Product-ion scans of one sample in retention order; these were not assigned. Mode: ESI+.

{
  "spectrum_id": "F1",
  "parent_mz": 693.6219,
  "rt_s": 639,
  "mz": [135.1161, 162.1344, 244.2119, 369.3491, 370.3523, 371.3570, 372.3605, 577.5156, 676.5948, 693.6244],
  "intensity": [3, 3, 4, 21, 53, 60, 25, 100, 3, 25]
}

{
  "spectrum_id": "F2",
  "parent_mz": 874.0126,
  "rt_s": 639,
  "mz": [369.3483, 370.3534, 371.3569, 372.3612, 577.5144, 693.6244, 855.7352],
  "intensity": [3, 8, 11, 4, 18, 6, 100]
}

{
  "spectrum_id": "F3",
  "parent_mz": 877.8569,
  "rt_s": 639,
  "mz": [265.2521, 266.2553, 575.5002, 576.5036, 577.5134, 578.5165, 579.5303, 580.0899, 580.5326, 602.5964, 603.5292, 604.5331, 605.5508, 606.5457, 855.7350, 860.7728, 874.9901],
  "intensity": [5, 2, 18, 31, 93, 90, 18, 3, 25, 2, 73, 100, 3, 6, 6, 15, 7]
}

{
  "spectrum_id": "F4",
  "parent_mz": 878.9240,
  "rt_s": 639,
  "mz": [575.4995, 576.5048, 577.5144, 578.5181, 579.5214, 580.5334, 581.5382, 603.5318, 604.5347, 605.5377, 861.7773, 875.9860],
  "intensity": [3, 10, 46, 100, 73, 8, 7, 20, 71, 55, 5, 3]
}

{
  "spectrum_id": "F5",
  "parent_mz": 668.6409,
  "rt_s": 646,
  "mz": [161.1319, 369.3508, 370.3544, 371.3578],
  "intensity": [2, 41, 100, 71]
}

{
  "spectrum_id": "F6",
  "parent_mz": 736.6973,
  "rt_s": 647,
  "mz": [88.1129, 369.3494, 370.3533, 371.3564, 372.3600, 669.6243],
  "intensity": [9, 26, 80, 100, 46, 74]
}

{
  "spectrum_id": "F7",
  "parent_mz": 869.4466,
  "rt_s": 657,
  "mz": [369.3509, 579.5305, 580.5357, 581.5388, 582.5420, 642.6146],
  "intensity": [26, 12, 60, 100, 61, 3]
}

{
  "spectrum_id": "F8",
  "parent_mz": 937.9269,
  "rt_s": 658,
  "mz": [88.1132, 575.5020, 601.5135, 603.5303, 605.5457, 629.5466, 631.5615, 633.5782, 657.5769, 871.7651, 894.8405, 913.8199, 930.8428],
  "intensity": [21, 2, 7, 17, 4, 9, 36, 10, 5, 19, 14, 4, 100]
}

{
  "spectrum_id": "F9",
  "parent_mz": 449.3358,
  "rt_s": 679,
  "mz": [59.0629, 139.0761, 163.1480, 165.0888, 193.0832, 289.2867, 307.2981, 385.3471, 391.2794, 399.3612, 403.3546, 413.2642, 417.3715, 427.3534, 436.3377, 445.3652, 449.3311],
  "intensity": [11, 4, 2, 3, 3, 6, 9, 3, 6, 7, 5, 12, 9, 12, 4, 100, 5]
}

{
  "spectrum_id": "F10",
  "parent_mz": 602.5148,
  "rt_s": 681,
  "mz": [88.1127, 210.0846, 212.1172, 369.3550, 441.4083, 567.4814, 602.5137],
  "intensity": [56, 2, 7, 4, 3, 2, 100]
}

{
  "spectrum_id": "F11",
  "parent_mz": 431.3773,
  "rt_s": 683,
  "mz": [137.0959, 149.0968, 163.1106, 165.0903, 166.0936, 175.1109, 177.0909, 191.1071, 201.1273, 205.1219, 219.1363, 233.1530, 401.3398, 429.3709, 431.3767],
  "intensity": [3, 5, 9, 42, 4, 3, 7, 7, 3, 7, 3, 3, 3, 100, 30]
}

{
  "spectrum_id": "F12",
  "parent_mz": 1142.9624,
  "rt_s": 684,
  "mz": [369.3506, 429.3716, 445.3662, 575.5005, 603.5314, 659.5934, 661.6078, 663.6210, 687.6238, 960.8902, 1107.9265, 1125.9323, 1142.9613],
  "intensity": [5, 100, 57, 5, 6, 3, 11, 7, 8, 55, 5, 14, 29]
}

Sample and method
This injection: run type: pooled QC
Dataset: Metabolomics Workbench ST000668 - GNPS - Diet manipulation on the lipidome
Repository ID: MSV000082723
